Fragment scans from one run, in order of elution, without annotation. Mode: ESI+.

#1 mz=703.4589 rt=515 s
pk 669.465 100.0; pk 669.966 78.3; pk 670.471 31.2; pk 701.487 20.0; pk 701.495 19.5; pk 226.951 16.8; pk 670.963 12.4; pk 700.932 9.2; pk 551.326 8.9; pk 671.473 8.9

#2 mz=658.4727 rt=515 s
pk 401.229 100.0; pk 658.472 59.4; pk 402.231 27.1; pk 654.942 24.9; pk 655.450 22.0; pk 173.154 17.6; pk 495.267 17.1; pk 117.089 15.7; pk 115.109 13.4; pk 265.959 10.7

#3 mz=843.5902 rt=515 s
pk 843.589 100.0; pk 841.575 12.2; pk 841.877 8.5; pk 820.177 7.5; pk 840.879 7.2; pk 839.596 5.5; pk 365.128 5.3; pk 840.591 5.3; pk 267.161 4.8; pk 816.091 4.6

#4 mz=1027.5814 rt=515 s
pk 365.135 100.0; pk 366.138 37.4; pk 685.434 16.2; pk 686.442 7.0; pk 361.238 6.4; pk 367.141 5.7; pk 226.949 5.4; pk 365.224 4.6; pk 158.963 4.6; pk 362.241 4.1

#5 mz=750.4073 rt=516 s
pk 709.378 100.0; pk 711.383 43.5; pk 710.383 39.4; pk 712.379 27.3; pk 685.429 27.1; pk 748.513 20.2; pk 693.354 17.2; pk 694.347 15.0; pk 686.433 14.2; pk 669.465 12.7

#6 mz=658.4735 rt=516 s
pk 401.228 100.0; pk 658.468 47.2; pk 402.234 34.2; pk 655.451 18.8; pk 495.264 18.4; pk 173.155 14.1; pk 607.383 14.1; pk 551.322 13.3; pk 185.136 11.7; pk 656.414 11.5

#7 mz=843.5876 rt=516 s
pk 843.591 100.0; pk 841.591 9.2; pk 226.952 6.6; pk 819.878 5.9; pk 839.540 5.9; pk 798.512 4.4; pk 841.529 4.3; pk 265.958 4.2; pk 813.036 4.1; pk 430.973 3.9

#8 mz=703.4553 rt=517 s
pk 669.463 100.0; pk 669.966 66.8; pk 670.463 36.1; pk 701.493 19.8; pk 226.952 14.2; pk 663.447 13.7; pk 670.961 12.3; pk 430.917 6.7; pk 668.951 6.1; pk 701.398 5.9

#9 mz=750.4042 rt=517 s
pk 709.375 100.0; pk 710.382 55.8; pk 711.376 50.5; pk 693.351 40.6; pk 712.378 22.0; pk 685.427 13.3; pk 747.529 12.7; pk 387.210 11.7; pk 748.510 10.8; pk 471.149 9.8

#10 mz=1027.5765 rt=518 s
pk 365.135 100.0; pk 366.137 23.5; pk 685.432 13.9; pk 226.948 9.6; pk 686.433 5.8; pk 164.918 5.5; pk 265.958 5.5; pk 1025.690 5.0; pk 1024.713 4.7; pk 158.958 4.5

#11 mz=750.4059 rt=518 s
pk 709.378 100.0; pk 710.377 43.2; pk 711.375 43.0; pk 693.349 36.1; pk 748.513 25.7; pk 712.380 23.3; pk 685.432 20.4; pk 387.215 14.2; pk 694.341 12.0; pk 331.149 11.3

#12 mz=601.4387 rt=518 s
pk 317.170 100.0; pk 601.436 24.6; pk 319.189 12.5; pk 318.173 10.6; pk 599.427 10.0; pk 347.214 8.0; pk 263.155 7.3; pk 315.153 6.6; pk 191.092 6.5; pk 331.205 6.5

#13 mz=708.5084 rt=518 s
pk 551.329 100.0; pk 495.264 75.2; pk 552.328 49.5; pk 496.268 47.0; pk 365.129 38.1; pk 439.202 34.1; pk 687.468 33.4; pk 607.382 32.7; pk 686.793 31.8; pk 670.479 30.4

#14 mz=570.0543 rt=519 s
pk 570.054 100.0; pk 226.952 23.9; pk 568.422 13.0; pk 567.425 10.9; pk 317.167 9.7; pk 158.961 9.2; pk 301.178 7.3; pk 384.182 6.9; pk 521.310 6.4; pk 90.980 6.0

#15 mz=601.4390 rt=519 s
pk 317.172 100.0; pk 318.176 42.1; pk 601.446 27.4; pk 599.429 13.2; pk 317.219 10.2; pk 319.188 9.5; pk 345.200 8.1; pk 445.278 7.9; pk 127.073 7.5; pk 587.863 7.1

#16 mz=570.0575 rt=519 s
pk 570.055 100.0; pk 226.954 26.8; pk 505.379 13.9; pk 567.446 13.2; pk 315.186 8.6; pk 131.002 7.8; pk 294.923 7.8; pk 132.989 7.4; pk 568.277 7.4; pk 313.214 7.2

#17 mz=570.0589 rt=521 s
pk 570.059 100.0; pk 226.952 29.7; pk 315.196 11.3; pk 362.928 10.0; pk 158.962 9.7; pk 49.916 9.0; pk 317.174 8.4; pk 291.202 8.2; pk 365.038 7.9; pk 299.164 7.8

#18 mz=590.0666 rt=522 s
pk 590.064 100.0; pk 142.941 43.8; pk 588.403 25.0; pk 588.447 19.7; pk 587.422 17.9; pk 226.961 14.1; pk 511.277 13.0; pk 588.520 12.0; pk 467.965 11.8; pk 587.892 11.7

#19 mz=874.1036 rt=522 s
pk 874.103 100.0; pk 844.093 75.4; pk 871.617 61.9; pk 843.593 41.0; pk 265.964 25.5; pk 844.592 24.8; pk 226.954 23.1; pk 871.699 23.1; pk 430.921 19.2; pk 870.603 15.5

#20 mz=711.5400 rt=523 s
pk 711.535 100.0; pk 687.816 50.3; pk 687.466 42.6; pk 687.136 35.8; pk 709.504 35.8; pk 709.552 30.1; pk 645.450 29.4; pk 265.957 29.1; pk 164.919 26.7; pk 401.229 26.3

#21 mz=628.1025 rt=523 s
pk 628.103 100.0; pk 625.498 42.7; pk 625.445 40.3; pk 317.177 37.2; pk 556.408 30.7; pk 347.219 28.7; pk 626.454 27.0; pk 425.170 24.6; pk 609.402 21.8; pk 226.956 21.5

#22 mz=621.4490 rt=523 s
pk 621.449 100.0; pk 619.456 35.0; pk 618.538 8.8; pk 362.239 7.9; pk 618.470 7.9; pk 164.916 7.4; pk 619.766 7.2; pk 199.004 6.6; pk 568.159 6.1; pk 166.993 6.0

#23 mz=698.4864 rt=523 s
pk 698.484 100.0; pk 226.952 13.6; pk 696.512 9.9; pk 696.466 5.9; pk 362.922 5.7; pk 696.137 5.2; pk 158.965 5.1; pk 695.987 4.4; pk 695.527 4.3; pk 337.119 4.1

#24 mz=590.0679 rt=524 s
pk 590.066 100.0; pk 588.458 21.4; pk 570.394 20.7; pk 570.063 15.5; pk 142.939 14.0; pk 512.280 13.7; pk 587.429 13.5; pk 459.332 10.5; pk 519.403 10.5; pk 407.929 10.4

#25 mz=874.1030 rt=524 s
pk 874.106 100.0; pk 844.086 35.3; pk 843.592 28.2; pk 871.631 26.4; pk 872.599 20.5; pk 870.636 16.0; pk 764.566 14.5; pk 844.599 12.7; pk 401.938 10.9; pk 872.061 9.7

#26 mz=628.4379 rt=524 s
pk 628.435 100.0; pk 317.177 55.4; pk 625.476 31.3; pk 626.451 27.7; pk 129.984 23.5; pk 319.178 21.2; pk 625.946 20.1; pk 345.197 19.6; pk 610.223 19.1; pk 493.393 17.7

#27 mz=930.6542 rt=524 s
pk 927.694 100.0; pk 928.628 94.8; pk 927.647 90.5; pk 928.676 88.8; pk 226.963 79.3; pk 926.637 79.3; pk 265.965 76.7; pk 843.607 69.8; pk 602.476 67.2; pk 430.908 65.5

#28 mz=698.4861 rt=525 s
pk 698.485 100.0; pk 226.951 8.6; pk 695.524 5.9; pk 696.457 4.2; pk 362.922 3.7; pk 696.521 3.6; pk 445.259 2.4; pk 417.228 2.3; pk 239.126 2.3; pk 667.446 1.9

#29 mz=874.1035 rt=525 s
pk 874.103 100.0; pk 843.587 31.2; pk 844.091 23.3; pk 401.940 11.8; pk 869.640 10.8; pk 226.951 10.7; pk 871.616 10.5; pk 870.922 10.2; pk 871.253 9.0; pk 872.601 8.6

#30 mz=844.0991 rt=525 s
pk 844.092 100.0; pk 841.576 11.1; pk 842.591 10.9; pk 226.952 5.8; pk 779.401 5.8; pk 643.415 5.6; pk 777.542 4.3; pk 365.141 4.1; pk 841.783 3.7; pk 797.441 3.6

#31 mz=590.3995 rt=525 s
pk 590.399 100.0; pk 305.172 22.2; pk 142.935 18.9; pk 570.058 17.6; pk 511.279 15.5; pk 587.412 11.2; pk 587.428 8.8; pk 347.224 7.4; pk 588.571 6.7; pk 287.196 6.4

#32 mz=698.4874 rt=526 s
pk 698.487 100.0; pk 226.952 5.0; pk 696.458 2.2; pk 417.221 1.7; pk 696.525 1.5; pk 681.471 1.3; pk 429.262 1.2; pk 317.180 1.1; pk 685.441 1.0; pk 498.901 1.0

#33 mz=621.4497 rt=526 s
pk 621.446 100.0; pk 619.452 49.6; pk 619.497 23.7; pk 164.920 22.1; pk 211.092 19.6; pk 105.072 16.5; pk 349.277 15.8; pk 600.384 15.5; pk 532.390 13.7; pk 619.369 13.5

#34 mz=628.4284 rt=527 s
pk 628.433 100.0; pk 626.477 46.0; pk 625.439 31.6; pk 625.379 30.8; pk 561.447 27.8; pk 226.952 25.1; pk 587.122 24.7; pk 605.071 23.2; pk 343.185 22.4; pk 605.785 22.4

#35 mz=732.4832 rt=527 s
pk 698.486 100.0; pk 698.985 80.4; pk 699.486 57.6; pk 729.535 24.2; pk 226.951 19.6; pk 699.991 18.1; pk 730.525 17.2; pk 596.391 15.3; pk 687.132 14.3; pk 697.511 14.3

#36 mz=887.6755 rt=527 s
pk 887.679 100.0; pk 885.623 13.2; pk 226.946 10.2; pk 631.417 9.5; pk 884.628 7.2; pk 885.642 6.7; pk 601.329 6.0; pk 571.376 5.8; pk 863.887 5.8; pk 129.987 5.7

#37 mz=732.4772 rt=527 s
pk 698.483 100.0; pk 698.986 96.7; pk 699.491 36.9; pk 729.535 22.3; pk 226.949 16.5; pk 697.471 13.2; pk 730.520 11.4; pk 729.524 9.7; pk 730.823 8.9; pk 699.999 8.3

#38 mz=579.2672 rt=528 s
pk 164.921 100.0; pk 577.413 23.8; pk 280.267 19.4; pk 129.989 14.5; pk 226.991 13.5; pk 211.066 13.1; pk 213.126 12.6; pk 495.319 12.2; pk 175.065 11.9; pk 119.084 11.5

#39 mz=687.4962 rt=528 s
pk 685.442 100.0; pk 685.507 63.2; pk 683.966 42.7; pk 684.482 28.9; pk 403.248 24.0; pk 683.466 22.8; pk 271.914 22.3; pk 401.227 21.5; pk 173.153 21.3; pk 684.985 20.5

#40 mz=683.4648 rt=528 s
pk 683.465 100.0; pk 401.228 52.0; pk 681.532 28.8; pk 681.466 27.4; pk 267.121 18.1; pk 680.447 17.3; pk 680.512 16.8; pk 487.353 14.7; pk 624.292 11.6; pk 661.657 11.4

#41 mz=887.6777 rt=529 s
pk 887.677 100.0; pk 885.648 7.9; pk 631.421 6.3; pk 226.949 5.6; pk 515.317 4.8; pk 884.581 4.4; pk 158.961 4.1; pk 866.570 4.0; pk 265.963 3.7; pk 410.265 3.0

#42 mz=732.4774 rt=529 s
pk 698.482 100.0; pk 698.985 82.4; pk 699.490 39.1; pk 699.983 13.3; pk 226.951 12.9; pk 729.523 9.2; pk 730.521 8.5; pk 699.083 6.6; pk 213.134 5.4; pk 730.174 5.2

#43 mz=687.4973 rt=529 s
pk 685.433 100.0; pk 684.470 59.6; pk 173.152 56.9; pk 684.965 47.5; pk 685.504 45.9; pk 401.224 43.9; pk 402.241 39.2; pk 685.574 37.2; pk 431.287 36.1; pk 683.955 30.2

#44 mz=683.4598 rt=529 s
pk 683.468 100.0; pk 401.228 49.5; pk 173.154 26.0; pk 681.491 22.5; pk 680.481 21.4; pk 680.961 20.4; pk 613.510 17.5; pk 681.467 17.3; pk 427.307 15.1; pk 164.919 13.6

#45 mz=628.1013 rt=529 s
pk 628.097 100.0; pk 347.217 50.4; pk 158.965 32.9; pk 345.203 30.9; pk 625.497 27.7; pk 319.179 25.2; pk 625.437 25.2; pk 234.080 24.0; pk 346.212 23.6; pk 608.066 23.6

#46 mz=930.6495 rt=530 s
pk 927.649 100.0; pk 928.708 91.3; pk 249.143 90.5; pk 928.650 81.7; pk 844.093 74.8; pk 926.674 74.8; pk 226.945 63.5; pk 900.276 60.0; pk 419.251 58.3; pk 863.780 54.8

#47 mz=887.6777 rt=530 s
pk 887.673 100.0; pk 226.950 18.3; pk 885.650 11.5; pk 267.156 9.0; pk 885.611 9.0; pk 158.963 8.1; pk 631.408 7.6; pk 866.938 7.6; pk 747.520 7.1; pk 609.360 6.7

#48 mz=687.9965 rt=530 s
pk 685.442 100.0; pk 173.154 89.7; pk 686.442 83.5; pk 685.499 35.4; pk 687.996 33.5; pk 485.357 31.8; pk 668.447 31.8; pk 601.426 28.9; pk 231.196 27.0; pk 667.116 27.0

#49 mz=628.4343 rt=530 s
pk 628.433 100.0; pk 625.433 14.9; pk 626.495 14.7; pk 626.925 13.7; pk 347.217 12.1; pk 265.966 11.9; pk 257.113 11.4; pk 624.665 11.4; pk 217.101 10.8; pk 226.954 10.4

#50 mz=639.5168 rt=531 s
pk 639.513 100.0; pk 636.403 48.4; pk 637.506 43.1; pk 385.235 41.7; pk 265.971 31.4; pk 636.466 31.4; pk 620.754 28.7; pk 311.302 26.7; pk 158.967 23.8; pk 637.420 22.0

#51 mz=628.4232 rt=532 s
pk 625.482 100.0; pk 625.475 94.6; pk 625.439 90.9; pk 626.486 65.9; pk 315.146 65.1; pk 373.234 59.8; pk 311.299 56.8; pk 624.944 55.3; pk 375.205 51.5; pk 343.188 48.5

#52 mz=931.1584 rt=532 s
pk 931.154 100.0; pk 226.951 65.7; pk 927.739 64.7; pk 929.597 61.7; pk 927.682 60.3; pk 928.610 50.5; pk 928.697 47.6; pk 362.929 40.2; pk 537.919 35.8; pk 843.598 32.8

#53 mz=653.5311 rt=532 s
pk 653.527 100.0; pk 651.530 61.7; pk 651.485 57.6; pk 628.773 44.0; pk 399.215 40.7; pk 265.966 38.7; pk 401.230 38.7; pk 628.430 35.4; pk 651.958 34.6; pk 651.404 32.5

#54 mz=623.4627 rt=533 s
pk 211.093 100.0; pk 623.454 80.3; pk 621.473 27.3; pk 395.364 25.9; pk 620.477 20.6; pk 287.135 14.9; pk 212.094 14.6; pk 241.192 14.6; pk 620.599 14.6; pk 114.092 14.4

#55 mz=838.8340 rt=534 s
pk 362.925 100.0; pk 226.952 78.7; pk 566.882 62.7; pk 498.897 57.0; pk 430.909 48.4; pk 265.956 45.1; pk 835.562 42.6; pk 836.875 36.1; pk 836.578 32.0; pk 294.938 30.7

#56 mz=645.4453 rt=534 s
pk 645.449 100.0; pk 233.075 52.6; pk 643.468 30.2; pk 389.230 25.1; pk 642.437 17.2; pk 365.135 16.7; pk 334.162 16.4; pk 107.083 15.6; pk 590.736 15.6; pk 643.760 15.6

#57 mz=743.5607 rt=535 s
pk 743.560 100.0; pk 485.281 39.4; pk 197.977 29.0; pk 265.958 16.2; pk 226.946 15.6; pk 741.541 13.4; pk 487.295 11.4; pk 740.827 11.2; pk 130.007 11.1; pk 724.986 11.1

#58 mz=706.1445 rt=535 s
pk 706.144 100.0; pk 226.952 95.4; pk 703.522 56.2; pk 703.504 54.2; pk 704.509 53.8; pk 365.136 42.8; pk 704.448 36.1; pk 703.136 33.6; pk 294.944 32.4; pk 702.488 32.1

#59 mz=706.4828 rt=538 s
pk 706.479 100.0; pk 703.521 93.6; pk 226.949 91.7; pk 365.133 88.9; pk 702.491 84.3; pk 702.796 68.5; pk 430.912 65.7; pk 362.924 51.4; pk 704.820 43.1; pk 688.134 42.1

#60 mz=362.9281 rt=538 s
pk 158.963 100.0; pk 226.949 53.1; pk 98.057 36.3; pk 153.056 33.7; pk 99.027 32.5; pk 134.886 30.6; pk 249.100 30.6; pk 243.101 29.4; pk 361.229 29.4; pk 220.109 28.8

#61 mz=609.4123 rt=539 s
pk 609.411 100.0; pk 607.500 19.8; pk 590.887 19.2; pk 267.161 18.1; pk 265.964 14.0; pk 226.951 13.6; pk 137.131 13.2; pk 572.376 11.1; pk 606.995 10.9; pk 607.546 10.9

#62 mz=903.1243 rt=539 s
pk 903.121 100.0; pk 226.951 99.1; pk 900.613 34.2; pk 362.920 32.3; pk 430.915 26.5; pk 872.056 24.1; pk 158.959 20.3; pk 365.140 19.8; pk 561.529 18.2; pk 261.147 17.4

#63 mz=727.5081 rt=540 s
pk 727.506 100.0; pk 706.470 11.9; pk 685.432 11.5; pk 725.555 8.6; pk 725.818 6.0; pk 265.960 5.7; pk 724.756 5.6; pk 702.475 5.3; pk 226.954 4.4; pk 284.994 4.4

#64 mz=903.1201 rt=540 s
pk 903.128 100.0; pk 226.952 26.8; pk 634.864 17.9; pk 362.920 16.3; pk 900.615 14.9; pk 899.625 12.9; pk 430.919 11.4; pk 874.616 11.2; pk 867.983 11.0; pk 447.916 10.6

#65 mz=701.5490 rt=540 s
pk 701.539 100.0; pk 226.951 87.6; pk 699.532 73.2; pk 698.484 42.9; pk 430.913 33.0; pk 698.988 30.0; pk 362.927 22.8; pk 158.963 20.4; pk 699.988 20.4; pk 699.051 16.4

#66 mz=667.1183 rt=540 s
pk 226.950 100.0; pk 665.524 74.7; pk 663.450 64.7; pk 635.151 56.5; pk 663.532 44.1; pk 635.406 43.0; pk 632.982 37.1; pk 232.128 35.9; pk 430.916 35.3; pk 462.290 35.3

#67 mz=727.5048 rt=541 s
pk 727.506 100.0; pk 685.429 3.8; pk 706.147 3.2; pk 706.488 3.1; pk 724.802 3.0; pk 723.577 2.9; pk 702.795 2.8; pk 706.805 2.8; pk 725.960 2.5; pk 725.555 2.4

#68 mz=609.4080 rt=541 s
pk 609.410 100.0; pk 607.438 23.9; pk 607.480 22.9; pk 226.951 17.9; pk 265.969 16.9; pk 589.400 15.1; pk 589.730 9.8; pk 365.124 8.9; pk 599.000 8.8; pk 561.913 8.6

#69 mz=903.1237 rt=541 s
pk 903.120 100.0; pk 226.949 35.3; pk 899.636 26.8; pk 566.888 16.1; pk 498.907 15.4; pk 702.862 14.6; pk 872.623 14.3; pk 362.923 13.5; pk 900.826 12.9; pk 430.910 12.8

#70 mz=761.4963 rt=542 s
pk 728.008 100.0; pk 727.508 88.6; pk 728.504 45.8; pk 759.530 33.2; pk 758.557 26.4; pk 757.583 21.0; pk 759.574 19.9; pk 757.511 16.8; pk 729.015 16.1; pk 226.950 15.6

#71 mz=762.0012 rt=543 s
pk 727.503 100.0; pk 728.009 56.6; pk 728.508 31.7; pk 759.565 20.1; pk 758.576 18.2; pk 226.951 11.9; pk 216.923 10.4; pk 727.022 9.5; pk 158.965 9.2; pk 758.529 9.0

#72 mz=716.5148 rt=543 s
pk 712.970 100.0; pk 714.525 59.4; pk 713.491 52.0; pk 713.552 29.5; pk 129.984 29.3; pk 226.956 27.7; pk 714.455 24.5; pk 716.516 22.7; pk 714.011 21.1; pk 713.971 20.8

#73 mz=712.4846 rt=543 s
pk 712.485 100.0; pk 688.123 26.6; pk 304.976 24.5; pk 710.488 24.5; pk 158.961 22.7; pk 709.552 22.5; pk 214.157 22.1; pk 709.987 16.6; pk 641.475 16.4; pk 710.563 15.9

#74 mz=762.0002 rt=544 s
pk 727.504 100.0; pk 728.007 94.4; pk 728.509 21.9; pk 729.012 21.0; pk 226.953 11.9; pk 762.009 10.1; pk 759.561 9.7; pk 758.560 9.0; pk 729.500 7.8; pk 744.246 7.7

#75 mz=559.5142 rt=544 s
pk 559.514 100.0; pk 184.896 13.3; pk 233.122 12.7; pk 213.762 10.5; pk 111.041 10.1; pk 207.190 10.1; pk 279.159 10.1; pk 350.262 10.1; pk 411.353 9.3; pk 263.148 8.9

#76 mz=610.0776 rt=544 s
pk 610.075 100.0; pk 607.426 26.2; pk 226.958 15.0; pk 267.154 14.1; pk 608.432 12.6; pk 590.769 11.4; pk 589.846 10.9; pk 225.146 10.3; pk 607.480 9.9; pk 589.405 9.4

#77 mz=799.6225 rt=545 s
pk 799.627 100.0; pk 797.590 18.1; pk 796.560 14.5; pk 545.369 13.5; pk 158.968 12.9; pk 226.953 12.5; pk 797.541 12.0; pk 780.531 11.1; pk 780.183 10.5; pk 795.584 9.9

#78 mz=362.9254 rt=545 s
pk 158.966 100.0; pk 226.952 96.6; pk 328.219 45.2; pk 305.210 42.9; pk 361.254 41.2; pk 129.984 32.8; pk 303.150 31.6; pk 276.170 29.9; pk 92.981 28.2; pk 235.094 27.1

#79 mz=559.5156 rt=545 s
pk 559.516 100.0; pk 557.908 20.1; pk 217.072 14.7; pk 557.400 14.4; pk 217.004 13.8; pk 343.172 13.8; pk 205.134 12.9; pk 415.263 12.9; pk 239.992 12.6; pk 477.210 12.6

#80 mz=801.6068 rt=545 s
pk 801.604 100.0; pk 799.625 59.0; pk 799.531 14.6; pk 727.508 13.7; pk 226.951 13.4; pk 780.846 12.3; pk 265.967 10.9; pk 800.058 9.0; pk 158.966 8.7; pk 797.569 8.6

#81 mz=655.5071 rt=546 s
pk 655.507 100.0; pk 653.537 35.1; pk 652.520 28.7; pk 226.954 23.0; pk 609.739 22.8; pk 175.033 21.9; pk 653.452 19.7; pk 652.490 15.7; pk 259.100 15.2; pk 610.876 14.6

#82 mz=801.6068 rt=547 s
pk 801.601 100.0; pk 799.616 22.1; pk 226.953 16.3; pk 158.963 11.0; pk 799.561 10.5; pk 798.170 9.5; pk 798.552 8.6; pk 780.512 6.8; pk 631.937 6.4; pk 229.083 6.2

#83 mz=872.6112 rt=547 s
pk 872.609 100.0; pk 226.950 51.8; pk 265.965 39.7; pk 868.585 28.2; pk 158.965 26.1; pk 870.631 25.9; pk 362.928 25.6; pk 869.645 23.6; pk 430.916 20.4; pk 870.737 19.9

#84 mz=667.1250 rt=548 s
pk 667.128 100.0; pk 665.472 31.7; pk 665.524 30.1; pk 226.951 28.5; pk 663.460 28.2; pk 158.964 27.9; pk 200.953 25.3; pk 629.370 23.7; pk 652.472 22.4; pk 283.269 21.5

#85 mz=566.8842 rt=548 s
pk 226.953 100.0; pk 158.965 69.5; pk 362.924 27.7; pk 563.427 21.4; pk 294.937 14.3; pk 564.437 13.9; pk 564.878 13.0; pk 563.468 12.8; pk 307.187 11.6; pk 118.012 10.9

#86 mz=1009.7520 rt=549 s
pk 1009.750 100.0; pk 226.951 42.0; pk 469.924 36.3; pk 265.965 33.9; pk 362.929 29.4; pk 1005.730 26.4; pk 430.912 23.1; pk 431.908 23.1; pk 741.881 22.2; pk 537.909 21.3

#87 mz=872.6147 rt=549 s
pk 872.610 100.0; pk 430.911 19.9; pk 226.949 19.7; pk 870.666 18.2; pk 869.644 16.6; pk 362.921 14.5; pk 265.963 13.3; pk 870.529 12.6; pk 869.799 12.0; pk 869.600 11.5

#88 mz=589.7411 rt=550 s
pk 589.734 100.0; pk 587.464 33.6; pk 587.623 15.7; pk 586.482 15.1; pk 557.883 14.9; pk 146.828 14.4; pk 307.149 13.9; pk 542.431 13.4; pk 372.975 13.1; pk 587.517 13.1

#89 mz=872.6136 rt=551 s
pk 872.618 100.0; pk 226.952 23.0; pk 265.966 20.4; pk 362.934 17.7; pk 869.650 16.9; pk 870.653 12.6; pk 430.914 8.6; pk 566.898 8.4; pk 727.510 7.8; pk 868.608 7.6

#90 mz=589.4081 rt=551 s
pk 589.406 100.0; pk 587.439 20.9; pk 587.475 17.5; pk 587.541 9.5; pk 587.336 8.0; pk 313.694 7.8; pk 158.965 7.4; pk 181.089 7.1; pk 319.255 7.1; pk 545.432 7.1

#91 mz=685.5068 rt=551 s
pk 685.503 100.0; pk 401.232 99.1; pk 402.236 41.9; pk 239.127 23.8; pk 427.252 18.6; pk 265.967 18.1; pk 683.542 18.1; pk 226.955 17.9; pk 403.239 16.0; pk 649.704 14.4

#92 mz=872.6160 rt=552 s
pk 872.619 100.0; pk 226.952 23.0; pk 869.662 20.4; pk 870.666 18.0; pk 868.655 10.1; pk 430.912 9.1; pk 849.597 8.4; pk 265.960 7.8; pk 869.760 6.8; pk 401.944 6.6

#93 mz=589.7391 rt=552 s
pk 589.742 100.0; pk 587.462 16.7; pk 576.496 14.9; pk 181.087 14.4; pk 586.908 14.2; pk 586.749 13.8; pk 587.543 12.4; pk 587.713 11.8; pk 251.123 11.3; pk 585.921 10.7

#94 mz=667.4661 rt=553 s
pk 667.468 100.0; pk 226.952 53.8; pk 664.485 50.8; pk 665.513 50.4; pk 311.292 48.8; pk 158.963 48.5; pk 283.262 41.9; pk 665.478 40.8; pk 362.939 32.3; pk 166.091 26.9

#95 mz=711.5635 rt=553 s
pk 711.565 100.0; pk 226.952 72.1; pk 709.481 60.4; pk 401.225 59.1; pk 647.427 47.9; pk 508.936 43.7; pk 710.008 37.7; pk 265.966 35.8; pk 366.138 35.4; pk 709.959 32.6

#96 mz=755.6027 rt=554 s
pk 755.603 100.0; pk 753.604 35.1; pk 752.566 20.6; pk 226.956 17.1; pk 487.331 15.5; pk 753.029 15.3; pk 753.545 15.3; pk 685.712 12.5; pk 719.477 12.5; pk 499.282 12.3

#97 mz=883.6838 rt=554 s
pk 883.685 100.0; pk 629.398 30.6; pk 503.320 21.8; pk 812.073 20.4; pk 881.647 20.1; pk 748.000 17.4; pk 841.592 15.4; pk 265.963 15.1; pk 313.019 15.1; pk 401.211 15.1

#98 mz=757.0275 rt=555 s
pk 757.028 100.0; pk 755.523 69.7; pk 727.505 37.7; pk 754.150 27.5; pk 226.949 24.8; pk 754.823 22.2; pk 719.211 21.8; pk 753.505 21.6; pk 265.960 20.8; pk 753.586 20.8

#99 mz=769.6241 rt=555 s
pk 226.951 100.0; pk 430.921 30.2; pk 485.293 28.1; pk 362.928 27.5; pk 265.967 23.8; pk 158.967 22.2; pk 766.201 20.8; pk 181.994 16.3; pk 161.019 16.0; pk 765.882 16.0

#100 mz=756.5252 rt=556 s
pk 756.525 100.0; pk 754.490 19.7; pk 265.960 16.3; pk 754.822 13.0; pk 226.950 11.6; pk 362.924 9.4; pk 754.160 8.3; pk 728.003 7.7; pk 689.504 7.4; pk 675.466 7.3

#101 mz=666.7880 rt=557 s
pk 666.791 100.0; pk 226.950 41.4; pk 283.259 24.6; pk 311.290 19.4; pk 664.943 18.2; pk 664.434 15.1; pk 631.441 14.9; pk 664.474 14.5; pk 652.425 13.7; pk 664.535 13.5

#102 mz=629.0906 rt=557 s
pk 629.092 100.0; pk 226.956 14.4; pk 625.505 13.1; pk 626.507 13.0; pk 375.250 11.7; pk 625.544 11.4; pk 621.343 8.9; pk 255.063 8.3; pk 158.967 8.2; pk 563.465 8.1

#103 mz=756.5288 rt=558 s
pk 756.529 100.0; pk 754.477 9.7; pk 226.953 7.5; pk 754.577 6.7; pk 736.500 5.1; pk 265.973 5.0; pk 753.502 4.3; pk 753.570 4.2; pk 753.991 4.1; pk 754.407 4.1

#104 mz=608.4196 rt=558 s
pk 608.418 100.0; pk 129.988 18.2; pk 606.421 16.3; pk 593.679 13.6; pk 156.945 11.7; pk 238.964 11.5; pk 243.117 11.3; pk 589.751 11.3; pk 197.985 11.1; pk 589.401 11.1

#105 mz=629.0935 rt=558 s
pk 629.096 100.0; pk 317.172 52.5; pk 318.179 18.3; pk 627.433 12.1; pk 438.320 10.6; pk 283.271 10.4; pk 626.503 9.7; pk 625.515 9.6; pk 599.926 9.4; pk 625.391 9.2

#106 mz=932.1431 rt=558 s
pk 932.137 100.0; pk 226.950 48.1; pk 929.679 25.8; pk 366.144 20.9; pk 866.676 20.5; pk 895.601 19.8; pk 158.965 18.9; pk 929.754 18.3; pk 602.427 18.0; pk 928.699 17.4

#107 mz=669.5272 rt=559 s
pk 667.121 100.0; pk 669.530 63.3; pk 226.951 46.7; pk 666.805 41.4; pk 667.527 36.7; pk 265.966 35.6; pk 667.461 34.5; pk 239.131 31.8; pk 158.963 30.4; pk 228.962 19.9

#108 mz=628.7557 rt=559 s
pk 628.756 100.0; pk 317.172 60.3; pk 345.198 14.3; pk 318.175 9.6; pk 626.534 9.4; pk 625.502 8.9; pk 317.213 8.8; pk 623.810 8.4; pk 616.565 8.1; pk 347.218 7.7

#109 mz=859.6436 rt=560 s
pk 859.647 100.0; pk 226.953 44.8; pk 857.627 28.9; pk 857.668 26.8; pk 327.197 19.9; pk 197.975 19.2; pk 491.918 16.3; pk 698.167 13.7; pk 856.593 13.3; pk 313.943 13.0

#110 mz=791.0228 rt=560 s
pk 756.531 100.0; pk 757.030 77.8; pk 757.533 64.2; pk 226.951 57.6; pk 769.155 32.3; pk 789.078 29.0; pk 788.564 26.8; pk 362.922 26.3; pk 787.583 22.2; pk 265.967 21.5

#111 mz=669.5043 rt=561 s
pk 669.504 100.0; pk 239.125 74.4; pk 667.535 52.9; pk 129.986 51.4; pk 226.953 45.1; pk 667.466 44.5; pk 240.131 43.7; pk 666.789 42.2; pk 283.266 34.5; pk 667.129 31.0

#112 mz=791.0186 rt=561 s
pk 756.525 100.0; pk 757.028 68.6; pk 757.529 29.3; pk 788.595 20.6; pk 226.953 18.6; pk 787.563 13.4; pk 787.605 13.4; pk 758.025 12.9; pk 757.418 10.5; pk 758.523 8.3

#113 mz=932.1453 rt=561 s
pk 932.144 100.0; pk 929.682 54.3; pk 866.667 29.5; pk 265.967 26.2; pk 333.214 21.7; pk 362.923 20.1; pk 929.603 20.1; pk 927.706 19.8; pk 129.984 18.9; pk 906.906 18.4

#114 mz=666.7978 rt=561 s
pk 666.789 100.0; pk 226.950 30.1; pk 239.125 22.0; pk 311.299 16.4; pk 362.923 15.0; pk 629.086 10.7; pk 652.695 8.9; pk 262.820 8.8; pk 663.478 8.8; pk 576.439 8.6

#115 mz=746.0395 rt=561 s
pk 743.538 100.0; pk 744.536 81.4; pk 226.954 48.7; pk 265.959 40.6; pk 203.069 32.8; pk 744.044 32.4; pk 743.009 31.3; pk 469.916 29.7; pk 720.148 29.7; pk 743.651 29.3

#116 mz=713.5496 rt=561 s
pk 711.572 100.0; pk 713.551 64.6; pk 226.951 27.7; pk 711.675 18.2; pk 429.257 18.0; pk 459.335 18.0; pk 663.781 14.7; pk 709.560 14.4; pk 184.027 14.2; pk 539.358 13.7

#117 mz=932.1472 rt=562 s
pk 932.147 100.0; pk 928.658 32.2; pk 929.669 23.8; pk 226.957 21.6; pk 793.601 21.6; pk 792.596 20.0; pk 929.578 19.8; pk 929.732 19.6; pk 362.922 19.4; pk 927.613 17.7

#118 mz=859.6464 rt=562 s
pk 859.647 100.0; pk 792.592 61.9; pk 857.667 49.5; pk 793.596 19.6; pk 217.104 15.1; pk 129.988 14.6; pk 226.953 14.6; pk 855.623 13.6; pk 814.556 13.1; pk 619.418 12.7

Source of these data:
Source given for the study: Homo sapiens
MS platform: maXis
Preparation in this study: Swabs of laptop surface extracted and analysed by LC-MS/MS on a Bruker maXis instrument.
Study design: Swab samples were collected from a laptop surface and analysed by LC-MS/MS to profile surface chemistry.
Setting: laptop surface
Material: laptop surface swab
Data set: laptop v3
Tags: Laptop
MassIVE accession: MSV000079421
